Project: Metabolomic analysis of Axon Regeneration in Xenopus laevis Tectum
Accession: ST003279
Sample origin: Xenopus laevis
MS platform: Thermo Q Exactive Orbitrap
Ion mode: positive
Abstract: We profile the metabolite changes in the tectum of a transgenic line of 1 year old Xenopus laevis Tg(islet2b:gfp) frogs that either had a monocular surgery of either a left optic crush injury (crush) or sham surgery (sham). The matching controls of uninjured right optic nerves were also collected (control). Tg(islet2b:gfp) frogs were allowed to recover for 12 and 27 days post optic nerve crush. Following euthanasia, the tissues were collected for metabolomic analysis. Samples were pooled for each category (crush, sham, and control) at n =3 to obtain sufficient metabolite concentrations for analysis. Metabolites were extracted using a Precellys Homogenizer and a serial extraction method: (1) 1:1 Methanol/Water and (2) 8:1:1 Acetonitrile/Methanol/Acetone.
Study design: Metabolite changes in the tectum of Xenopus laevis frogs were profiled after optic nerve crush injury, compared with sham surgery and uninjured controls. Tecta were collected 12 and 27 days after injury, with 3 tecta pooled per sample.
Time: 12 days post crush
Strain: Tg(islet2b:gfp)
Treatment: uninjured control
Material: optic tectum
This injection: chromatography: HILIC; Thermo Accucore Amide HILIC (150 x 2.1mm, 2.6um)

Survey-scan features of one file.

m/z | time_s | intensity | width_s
115.1228 | 172 | 1.8e5 | 34
700.5248 | 172 | 1.7e5 | 17
155.0688 | 172 | 1.7e5 | 15
769.5542 | 172 | 1.7e5 | 16
564.3566 | 172 | 1.7e5 | 15
345.1794 | 172 | 1.6e5 | 14
263.0878 | 172 | 1.6e5 | 5
239.1479 | 172 | 1.5e5 | 16
728.5560 | 172 | 1.5e5 | 15
388.2400 | 172 | 1.5e5 | 13
287.3125 | 172 | 1.5e5 | 16
206.0820 | 172 | 1.5e5 | 16
272.2765 | 172 | 1.3e5 | 34
400.3041 | 172 | 1.3e5 | 15
376.3558 | 172 | 1.1e5 | 28
354.4078 | 172 | 1.0e5 | 18
399.2489 | 172 | 9.6e4 | 34
752.5563 | 172 | 9.3e4 | 12
321.2912 | 172 | 9.3e4 | 17
722.5087 | 172 | 9.3e4 | 14
282.1899 | 172 | 9.0e4 | 19
336.2730 | 172 | 8.6e4 | 23
788.5190 | 172 | 8.5e4 | 23
344.2417 | 172 | 8.5e4 | 25
840.5426 | 172 | 8.1e4 | 15
278.2315 | 172 | 7.8e4 | 30
294.2263 | 172 | 7.8e4 | 20
368.2877 | 172 | 7.8e4 | 14
434.2650 | 172 | 7.7e4 | 25
742.4472 | 172 | 7.6e4 | 12
138.1215 | 173 | 5.4e5 | 40
268.2107 | 173 | 3.4e5 | 37
106.0863 | 173 | 2.7e5 | 29
122.0809 | 173 | 2.4e5 | 43
116.0705 | 173 | 1.8e5 | 28
195.0982 | 173 | 1.4e5 | 23
336.3094 | 173 | 1.0e5 | 38
106.0526 | 173 | 9.2e4 | 59
107.0604 | 173 | 9.0e4 | 117
286.3092 | 176 | 7.2e5 | 23
100.0394 | 176 | 3.1e5 | 118
768.5516 | 176 | 2.1e5 | 27
740.5199 | 176 | 1.6e5 | 14
338.2593 | 176 | 1.6e5 | 24
94.0527 | 176 | 1.5e5 | 67
811.5070 | 176 | 1.4e5 | 18
173.1067 | 176 | 1.2e5 | 29
763.5068 | 176 | 1.1e5 | 23
179.0687 | 176 | 1.1e5 | 16
210.1690 | 176 | 1.1e5 | 7
183.1000 | 176 | 1.1e5 | 26
110.0712 | 176 | 1.1e5 | 16
814.5340 | 176 | 1.0e5 | 25
203.1383 | 176 | 9.8e4 | 27
168.0649 | 176 | 8.5e4 | 13
393.2843 | 176 | 8.4e4 | 16
701.5277 | 176 | 8.2e4 | 18
160.0962 | 176 | 8.2e4 | 49
430.3873 | 176 | 8.1e4 | 19
284.3411 | 176 | 7.8e4 | 8
84.0577 | 177 | 8.5e5 | 7
69.0452 | 177 | 8.2e5 | 21
256.1743 | 177 | 6.1e5 | 17
198.0970 | 177 | 5.0e5 | 30
765.5228 | 177 | 4.8e5 | 15
250.2002 | 177 | 4.7e5 | 37
177.0877 | 177 | 4.7e5 | 18
180.0583 | 177 | 4.0e5 | 14
120.0554 | 177 | 3.7e5 | 116
766.5359 | 177 | 3.5e5 | 16
133.0756 | 177 | 3.4e5 | 24
599.3876 | 177 | 2.9e5 | 30
460.2673 | 177 | 2.9e5 | 13
520.3306 | 177 | 2.8e5 | 15
319.2942 | 177 | 2.6e5 | 24
564.8874 | 177 | 2.2e5 | 7
296.2419 | 177 | 2.1e5 | 23
242.2832 | 177 | 2.0e5 | 16
148.0963 | 177 | 2.0e5 | 83
124.0866 | 177 | 2.0e5 | 23
444.3301 | 177 | 2.0e5 | 16
156.1378 | 177 | 1.9e5 | 114
366.2906 | 177 | 1.8e5 | 27
334.2856 | 177 | 1.7e5 | 22
259.2814 | 177 | 1.7e5 | 24
67.0296 | 177 | 1.6e5 | 116
199.0004 | 177 | 1.5e5 | 10
432.2363 | 177 | 1.5e5 | 14
96.0575 | 177 | 1.3e5 | 127
528.3274 | 177 | 1.2e5 | 25
306.3052 | 177 | 1.2e5 | 14
220.0894 | 177 | 1.2e5 | 16
421.3156 | 177 | 1.1e5 | 15
220.2051 | 177 | 9.7e4 | 61
322.2939 | 177 | 9.3e4 | 29
384.3454 | 177 | 9.2e4 | 16
207.0745 | 177 | 8.9e4 | 16
350.3249 | 177 | 8.8e4 | 41
477.3079 | 177 | 8.6e4 | 18
244.2626 | 177 | 8.4e4 | 25
